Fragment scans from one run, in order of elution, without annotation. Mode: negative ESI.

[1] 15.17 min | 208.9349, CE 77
#m/z	intensité
181.2614	10000
146.9875	8975
62.3589	8052
49.7676	7432
93.3312	7275

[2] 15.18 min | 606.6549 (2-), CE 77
#m/z	intensité
810.3066	10000
625.2389	9609
158.9257	7266
547.4351	6421
172.8579	6113
1084.8140	5957
398.5206	5908
345.9410	5767
702.1458	5664

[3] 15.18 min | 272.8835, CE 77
#m/z	intensité
116.9288	10000
99.9258	3994
200.7175	818
72.0820	806
50.6724	746
178.7524	714

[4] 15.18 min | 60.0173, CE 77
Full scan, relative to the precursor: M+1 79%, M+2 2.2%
#m/z	intensité
60.0173	10000
59.0140	54

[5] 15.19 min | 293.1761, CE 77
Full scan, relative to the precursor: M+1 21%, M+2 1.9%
#m/z	intensité
221.1549	10000
236.1063	5483
220.1471	5269
274.8801	1493

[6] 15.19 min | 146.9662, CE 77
#m/z	intensité
61.9885	10000
87.0096	881
42.9103	865
102.0683	716

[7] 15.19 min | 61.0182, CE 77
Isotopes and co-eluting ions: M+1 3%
#m/z	intensité
61.0182	10000

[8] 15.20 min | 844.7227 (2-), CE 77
#m/z	intensité
734.6944	10000
794.7179	5273
785.7082	2664
152.9958	2041
735.1965	2035
795.2169	1283
704.6852	1000
1316.3976	992
786.2169	579
713.6876	536
1185.3173	479
171.0067	467
734.8634	403
653.6672	357

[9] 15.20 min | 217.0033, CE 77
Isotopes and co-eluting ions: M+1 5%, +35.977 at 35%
#m/z	intensité
59.0139	10000
174.9922	2666
217.0040	769
175.9068	526

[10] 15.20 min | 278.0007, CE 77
#m/z	intensité
61.9884	10000
107.8976	8989
113.1780	7808

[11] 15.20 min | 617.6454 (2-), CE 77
#m/z	intensité
490.7580	10000
568.8137	9541
182.0023	8550
176.6055	8501

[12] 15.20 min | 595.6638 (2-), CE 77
#m/z	intensité
158.9259	10000
603.2625	8228
402.9948	8203
788.3353	6680
272.9574	6250
384.9845	6030
442.1936	4512
323.0286	3135
176.9367	2175
305.0169	1808
868.2969	1648
343.9958	1462
460.2046	1436
181.0983	1163
706.7353	1097
604.2786	1003
145.0613	950
301.3705	911

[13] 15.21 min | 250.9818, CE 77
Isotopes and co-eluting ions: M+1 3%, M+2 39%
#m/z	intensité
204.3432	10000
173.8476	8999
172.5119	8867
93.9862	8721

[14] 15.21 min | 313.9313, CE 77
#m/z	intensité
61.9885	10000
127.2686	1600
159.1382	1472
138.7789	1456
64.5366	1434
181.3211	1418
174.5013	1396
57.3105	1375
74.2740	1335
274.8520	1309
103.6736	1306

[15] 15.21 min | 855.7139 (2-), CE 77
#m/z	intensité
602.8082	10000
357.8302	9414
758.2214	8745
418.6157	8164
220.5814	7998
327.9555	7822

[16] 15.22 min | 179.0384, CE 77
#m/z	intensité
136.0997	10000
123.0705	4055
96.9696	3989
78.9590	3723
52.0395	3042

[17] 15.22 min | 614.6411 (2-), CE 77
#m/z	intensité
496.6786	10000
548.4478	10000
173.4408	8784

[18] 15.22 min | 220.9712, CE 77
#m/z	intensité
178.9849	10000
90.1283	4786

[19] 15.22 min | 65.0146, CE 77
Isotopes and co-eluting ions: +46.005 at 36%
#m/z	intensité
65.0147	10000
46.3971	526

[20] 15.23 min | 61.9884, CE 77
#m/z	intensité
61.9885	10000
45.9935	704

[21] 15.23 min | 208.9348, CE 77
#m/z	intensité
51.5098	10000
54.0395	9463
133.7191	8501
47.0864	8091
50.0572	7979
84.3847	7930
55.8094	7256

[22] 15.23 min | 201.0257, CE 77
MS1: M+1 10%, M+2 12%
#m/z	intensité
59.0139	10000
157.0360	895
93.6681	506
71.5884	485
65.5640	474

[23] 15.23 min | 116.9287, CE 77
#m/z	intensité
116.9288	10000
99.9260	3601
73.0296	1323
71.0503	309

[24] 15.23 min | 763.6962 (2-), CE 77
#m/z	intensité
653.6691	10000
713.6846	4280
704.6782	4277
152.9969	3970
654.1657	2490
576.4395	2235
602.5947	2201
736.1420	2177
311.3056	2006
163.3715	2003
161.1134	1907
237.6042	1897

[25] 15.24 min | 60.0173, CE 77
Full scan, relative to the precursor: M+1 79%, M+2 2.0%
#m/z	intensité
60.0173	10000

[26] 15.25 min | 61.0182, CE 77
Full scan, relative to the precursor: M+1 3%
#m/z	intensité
61.0182	10000

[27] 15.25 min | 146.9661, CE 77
#m/z	intensité
61.9885	10000
86.0148	446
94.0519	427
57.0349	395

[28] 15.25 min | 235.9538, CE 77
#m/z	intensité
59.0140	10000
203.9929	7969
148.8867	7334

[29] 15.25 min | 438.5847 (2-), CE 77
#m/z	intensité
128.0355	10000
166.0352	9502
96.9700	9175
311.1870	8760
203.2883	8560

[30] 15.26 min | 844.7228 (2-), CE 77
#m/z	intensité
734.6946	10000
794.7151	6348
152.9961	2830
785.7115	2412
735.1950	1906
704.6854	1869
1316.3936	1121
713.6879	1018
795.2158	919
1023.2936	595
171.0070	528
647.2749	527
676.3123	510
759.0820	503
1243.3224	492
378.2030	466
965.5563	464

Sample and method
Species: Escherichia coli
Mass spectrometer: Thermo Orbitrap Exploris 240
Preparation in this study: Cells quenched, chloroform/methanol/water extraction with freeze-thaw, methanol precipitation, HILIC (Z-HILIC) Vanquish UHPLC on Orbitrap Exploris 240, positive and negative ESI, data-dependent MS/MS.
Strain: clinical isolate
Dose: 4x MIC
Time: 0 h
Material: bacterial cell pellet
Data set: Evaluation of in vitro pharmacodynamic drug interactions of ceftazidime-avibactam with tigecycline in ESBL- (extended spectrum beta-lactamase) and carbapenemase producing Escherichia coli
